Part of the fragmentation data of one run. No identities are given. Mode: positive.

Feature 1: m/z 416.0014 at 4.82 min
peak_mz	416.001	296.963	259.998	120.044	295.970	261.993	258.987	379.035	388.005
Abund	100	30	15	2	2	2	1	1	1

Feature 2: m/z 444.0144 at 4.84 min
peak_mz	428.991	444.014	309.954	190.032	281.959	246.990	244.993
Abund	100	44	36	11	10	7	6

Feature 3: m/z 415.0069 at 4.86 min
peak_mz	415.007	295.970	294.967	261.001	259.005	259.997	258.001	387.013	120.044
Abund	100	22	12	7	6	4	3	1	1

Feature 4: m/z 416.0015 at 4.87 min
peak_mz	416.002	296.963	259.998	120.044	295.971	261.993	258.987	388.008
Abund	100	30	14	2	2	1	1	1

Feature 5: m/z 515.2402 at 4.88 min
peak_mz	175.087	190.032	221.074	187.086	100.022
Abund	100	91	16	11	4

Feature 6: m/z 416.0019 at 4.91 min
peak_mz	416.002	296.963	259.998	261.993	120.044	295.971
Abund	100	38	20	3	2	2

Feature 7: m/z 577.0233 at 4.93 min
peak_mz	426.004	424.007	398.008	577.024	306.966	270.001	407.989
Abund	100	51	11	10	5	4	4

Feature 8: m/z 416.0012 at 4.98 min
peak_mz	416.002	296.963	259.998	261.993	120.044	295.970	258.987	388.007
Abund	100	33	17	3	2	2	1	1

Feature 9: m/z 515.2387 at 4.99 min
peak_mz	190.032	175.087	221.075	187.087	277.029
Abund	100	99	17	12	6

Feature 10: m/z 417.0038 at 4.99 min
peak_mz	417.004	297.966	261.001	296.963	259.997	261.993	262.995	120.044
Abund	100	18	12	10	6	1	1	1

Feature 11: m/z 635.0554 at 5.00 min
peak_mz	441.999	190.032	603.029	120.044	414.003	567.053	440.001	294.967	426.006
Abund	100	55	48	21	20	7	7	7	6

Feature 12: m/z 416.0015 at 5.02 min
peak_mz	416.002	296.963	259.998	120.044	261.993	295.971	388.007
Abund	100	34	18	2	2	2	2

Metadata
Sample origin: Pseudomonas
Mass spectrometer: Q Exactive
Sample: fraction: 21; method: collision energy 40
Study: Fractions Pseudomonas
Tags: Bioactivity guided fractionation
